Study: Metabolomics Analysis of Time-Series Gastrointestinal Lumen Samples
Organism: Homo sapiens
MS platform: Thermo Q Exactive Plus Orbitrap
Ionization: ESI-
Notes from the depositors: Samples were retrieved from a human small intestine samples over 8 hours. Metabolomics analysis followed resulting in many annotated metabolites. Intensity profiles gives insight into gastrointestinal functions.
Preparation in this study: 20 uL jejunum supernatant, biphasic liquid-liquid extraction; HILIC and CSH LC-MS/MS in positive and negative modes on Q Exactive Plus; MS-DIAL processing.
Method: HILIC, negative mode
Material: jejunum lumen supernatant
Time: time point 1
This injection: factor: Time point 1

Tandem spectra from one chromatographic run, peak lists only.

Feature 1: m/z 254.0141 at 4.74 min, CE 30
S (50-100%): m/z 61.987

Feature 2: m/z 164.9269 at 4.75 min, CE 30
S (50-100%): m/z 164.927
M (10-50%): m/z 164.835
W (0-10%): m/z 165.017 283.434

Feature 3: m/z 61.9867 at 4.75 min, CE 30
S (50-100%): m/z 61.987

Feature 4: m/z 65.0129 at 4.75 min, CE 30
S (50-100%): m/z 65.013
W (0-10%): m/z 59.211

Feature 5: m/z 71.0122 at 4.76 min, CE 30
S (50-100%): m/z 71.012
W (0-10%): m/z 52.505 52.812 53.002 68.997

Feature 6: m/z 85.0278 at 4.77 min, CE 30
S (50-100%): m/z 55.017 61.953 82.041

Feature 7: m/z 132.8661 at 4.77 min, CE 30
S (50-100%): m/z 132.866
W (0-10%): m/z 66.599 67.029 113.922

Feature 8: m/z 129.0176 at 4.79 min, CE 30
S (50-100%): m/z 57.033 67.017
M (10-50%): m/z 54.261 59.446 62.133 70.964 73.329

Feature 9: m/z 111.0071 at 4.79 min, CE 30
S (50-100%): m/z 83.012
M (10-50%): m/z 55.017 111.007
W (0-10%): m/z 63.995

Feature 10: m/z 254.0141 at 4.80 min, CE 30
S (50-100%): m/z 61.987

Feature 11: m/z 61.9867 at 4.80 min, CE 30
S (50-100%): m/z 61.987

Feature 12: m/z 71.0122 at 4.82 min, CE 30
S (50-100%): m/z 71.012
W (0-10%): m/z 53.002 59.541 60.709 69.228

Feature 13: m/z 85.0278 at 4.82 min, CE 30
S (50-100%): m/z 54.862 69.078 85.028

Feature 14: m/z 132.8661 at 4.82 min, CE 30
S (50-100%): m/z 132.866

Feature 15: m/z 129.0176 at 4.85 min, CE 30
S (50-100%): m/z 67.017
M (10-50%): m/z 57.033 60.253 70.416 76.052 112.531

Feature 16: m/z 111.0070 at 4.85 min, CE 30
S (50-100%): m/z 83.012
M (10-50%): m/z 55.017
W (0-10%): m/z 82.928 111.007

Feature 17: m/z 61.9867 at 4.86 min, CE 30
S (50-100%): m/z 61.987

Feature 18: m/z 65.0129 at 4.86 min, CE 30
S (50-100%): m/z 65.013
W (0-10%): m/z 50.262 55.544

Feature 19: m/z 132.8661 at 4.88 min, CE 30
S (50-100%): m/z 132.866
W (0-10%): m/z 132.841

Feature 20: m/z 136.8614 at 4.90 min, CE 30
S (50-100%): m/z 136.861
W (0-10%): m/z 59.375 92.919 108.898 118.829

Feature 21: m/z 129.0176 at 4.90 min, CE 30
S (50-100%): m/z 55.161 57.033 67.017 70.280 73.773 92.021 105.510 114.383

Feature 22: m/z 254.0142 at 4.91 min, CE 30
S (50-100%): m/z 61.987

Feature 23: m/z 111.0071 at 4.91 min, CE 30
S (50-100%): m/z 83.012
M (10-50%): m/z 55.017 98.097 111.007

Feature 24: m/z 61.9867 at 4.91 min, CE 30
S (50-100%): m/z 61.987

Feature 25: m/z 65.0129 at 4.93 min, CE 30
S (50-100%): m/z 65.013
W (0-10%): m/z 64.944

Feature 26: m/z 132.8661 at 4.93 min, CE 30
S (50-100%): m/z 132.866
W (0-10%): m/z 110.917

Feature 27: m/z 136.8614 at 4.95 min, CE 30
S (50-100%): m/z 136.861
W (0-10%): m/z 51.899 58.008 58.900 67.053 112.952

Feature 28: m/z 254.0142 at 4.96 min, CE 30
S (50-100%): m/z 61.987

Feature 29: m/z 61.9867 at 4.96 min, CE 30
S (50-100%): m/z 61.987

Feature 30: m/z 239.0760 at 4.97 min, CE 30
S (50-100%): m/z 118.852 148.919 162.820 194.922 217.112 223.027

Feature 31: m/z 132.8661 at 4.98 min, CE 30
S (50-100%): m/z 132.866
W (0-10%): m/z 52.046 64.044

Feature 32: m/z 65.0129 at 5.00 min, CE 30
S (50-100%): m/z 65.013
W (0-10%): m/z 53.597

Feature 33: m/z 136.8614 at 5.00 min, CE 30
S (50-100%): m/z 136.861
W (0-10%): m/z 71.922 92.919 108.898

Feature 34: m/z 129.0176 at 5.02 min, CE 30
S (50-100%): m/z 67.017
M (10-50%): m/z 54.525 57.055 58.290 83.079 126.460

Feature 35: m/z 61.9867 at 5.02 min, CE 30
S (50-100%): m/z 61.987

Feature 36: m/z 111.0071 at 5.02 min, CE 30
S (50-100%): m/z 83.012
M (10-50%): m/z 55.017
W (0-10%): m/z 59.194 64.528

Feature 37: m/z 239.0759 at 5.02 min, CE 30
S (50-100%): m/z 64.371 194.921 200.642 210.917 223.026
M (10-50%): m/z 53.860 66.581 189.392 193.621

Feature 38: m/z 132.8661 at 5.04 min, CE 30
S (50-100%): m/z 132.866
W (0-10%): m/z 132.896

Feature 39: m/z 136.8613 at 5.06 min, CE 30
S (50-100%): m/z 136.861
W (0-10%): m/z 65.222 70.559 92.918 108.898 114.817

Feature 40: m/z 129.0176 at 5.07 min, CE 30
S (50-100%): m/z 57.033 67.017 86.115

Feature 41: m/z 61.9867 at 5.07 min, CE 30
S (50-100%): m/z 61.987

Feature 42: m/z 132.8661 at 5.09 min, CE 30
S (50-100%): m/z 132.866
W (0-10%): m/z 132.834 132.891

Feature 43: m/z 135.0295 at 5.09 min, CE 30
S (50-100%): m/z 92.024 135.030
W (0-10%): m/z 79.970

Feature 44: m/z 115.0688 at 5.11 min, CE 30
S (50-100%): m/z 115.069
W (0-10%): m/z 57.054

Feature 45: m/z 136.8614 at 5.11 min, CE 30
S (50-100%): m/z 136.861
W (0-10%): m/z 71.289 98.495 104.306 109.291

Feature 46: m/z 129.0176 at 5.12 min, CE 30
S (50-100%): m/z 57.033 65.974 67.017 93.926 104.071

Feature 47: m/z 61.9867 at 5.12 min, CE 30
S (50-100%): m/z 61.987

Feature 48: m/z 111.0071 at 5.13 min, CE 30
S (50-100%): m/z 83.012
M (10-50%): m/z 52.346 55.017 92.482 111.007

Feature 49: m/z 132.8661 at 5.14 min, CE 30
S (50-100%): m/z 132.866
W (0-10%): m/z 56.958 84.026 124.022

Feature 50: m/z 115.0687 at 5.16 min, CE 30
S (50-100%): m/z 115.069
W (0-10%): m/z 114.932 115.019

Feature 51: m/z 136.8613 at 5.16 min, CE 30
S (50-100%): m/z 136.861
W (0-10%): m/z 74.952 80.061 92.918 108.898

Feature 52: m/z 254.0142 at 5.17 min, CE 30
S (50-100%): m/z 61.987
W (0-10%): m/z 200.278

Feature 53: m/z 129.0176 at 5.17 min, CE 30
S (50-100%): m/z 58.465 60.415 67.017 70.174 70.345 70.970 95.955 101.689 103.427 116.560

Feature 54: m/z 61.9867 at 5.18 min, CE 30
S (50-100%): m/z 61.987

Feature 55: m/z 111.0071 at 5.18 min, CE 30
S (50-100%): m/z 83.012
M (10-50%): m/z 54.093 55.017 96.474 101.813

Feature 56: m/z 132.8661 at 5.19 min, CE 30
S (50-100%): m/z 132.866
W (0-10%): m/z 102.045

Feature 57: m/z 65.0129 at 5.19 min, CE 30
S (50-100%): m/z 65.013
W (0-10%): m/z 53.768

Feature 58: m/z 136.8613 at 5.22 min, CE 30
S (50-100%): m/z 136.861
W (0-10%): m/z 74.024 92.918 108.897

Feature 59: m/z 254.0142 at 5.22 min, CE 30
S (50-100%): m/z 61.987
W (0-10%): m/z 200.270

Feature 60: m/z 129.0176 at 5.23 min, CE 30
S (50-100%): m/z 57.033 81.086 107.125

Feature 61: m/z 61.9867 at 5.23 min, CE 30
S (50-100%): m/z 61.987

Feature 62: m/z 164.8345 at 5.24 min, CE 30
S (50-100%): m/z 164.835
M (10-50%): m/z 121.028
W (0-10%): m/z 58.804 72.313 80.326 126.149

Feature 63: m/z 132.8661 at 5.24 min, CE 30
S (50-100%): m/z 132.866
W (0-10%): m/z 132.842

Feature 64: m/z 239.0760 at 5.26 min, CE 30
S (50-100%): m/z 55.991 56.221 63.753 82.256 109.287 194.922

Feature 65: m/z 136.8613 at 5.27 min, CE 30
S (50-100%): m/z 136.861
W (0-10%): m/z 77.316 92.918 99.509 104.493 108.898

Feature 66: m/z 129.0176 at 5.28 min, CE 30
S (50-100%): m/z 54.088 54.108 66.578 74.570 82.002 83.132 93.090

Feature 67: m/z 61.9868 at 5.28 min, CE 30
S (50-100%): m/z 61.987

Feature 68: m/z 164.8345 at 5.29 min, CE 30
S (50-100%): m/z 164.835
W (0-10%): m/z 121.028 129.332

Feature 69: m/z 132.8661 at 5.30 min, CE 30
S (50-100%): m/z 132.866

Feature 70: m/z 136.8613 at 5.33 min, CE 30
S (50-100%): m/z 136.861
W (0-10%): m/z 62.617 92.918 108.898

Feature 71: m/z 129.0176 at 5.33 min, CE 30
S (50-100%): m/z 58.986 67.017 71.084 81.037 106.999

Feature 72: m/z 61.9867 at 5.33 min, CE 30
S (50-100%): m/z 61.987

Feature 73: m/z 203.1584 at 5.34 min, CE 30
S (50-100%): m/z 57.806 111.399 137.730 149.962 179.006

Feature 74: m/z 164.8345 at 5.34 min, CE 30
S (50-100%): m/z 164.834
W (0-10%): m/z 68.102 75.007 121.027 125.124 146.888

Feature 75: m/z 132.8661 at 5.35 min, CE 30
S (50-100%): m/z 132.866
W (0-10%): m/z 132.834 132.891

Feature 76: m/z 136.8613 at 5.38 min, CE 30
S (50-100%): m/z 136.861
W (0-10%): m/z 66.930 92.918 93.870 94.131 108.898

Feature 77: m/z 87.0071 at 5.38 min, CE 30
S (50-100%): m/z 63.077 68.012 80.105 87.007

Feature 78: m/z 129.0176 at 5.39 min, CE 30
S (50-100%): m/z 50.460 62.631 65.565 78.418 120.531 127.289

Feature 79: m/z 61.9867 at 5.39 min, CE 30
S (50-100%): m/z 61.987

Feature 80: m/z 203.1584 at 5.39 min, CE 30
S (50-100%): m/z 59.821 61.920 68.133 69.553 88.802

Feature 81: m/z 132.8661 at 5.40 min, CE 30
S (50-100%): m/z 132.866
W (0-10%): m/z 132.842 132.896

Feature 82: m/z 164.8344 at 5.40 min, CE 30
S (50-100%): m/z 164.835
W (0-10%): m/z 75.936 103.128 121.028 131.048

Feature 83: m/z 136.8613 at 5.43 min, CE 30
S (50-100%): m/z 136.861
W (0-10%): m/z 92.918 108.898 128.015

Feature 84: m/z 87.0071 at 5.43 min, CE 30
S (50-100%): m/z 73.889 87.007
M (10-50%): m/z 63.798 69.198 78.370 81.241

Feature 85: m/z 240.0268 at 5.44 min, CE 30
S (50-100%): m/z 114.018
M (10-50%): m/z 62.045 64.888 113.053 240.027

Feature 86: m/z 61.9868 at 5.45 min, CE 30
S (50-100%): m/z 61.987

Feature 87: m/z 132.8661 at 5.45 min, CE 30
S (50-100%): m/z 132.866

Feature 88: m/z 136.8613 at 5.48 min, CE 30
S (50-100%): m/z 136.861
W (0-10%): m/z 92.919 103.963 108.898

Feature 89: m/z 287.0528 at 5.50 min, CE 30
S (50-100%): m/z 89.023
M (10-50%): m/z 75.109 77.088 114.996 242.877

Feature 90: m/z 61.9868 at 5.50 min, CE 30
S (50-100%): m/z 61.987

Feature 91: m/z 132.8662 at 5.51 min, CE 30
S (50-100%): m/z 132.866
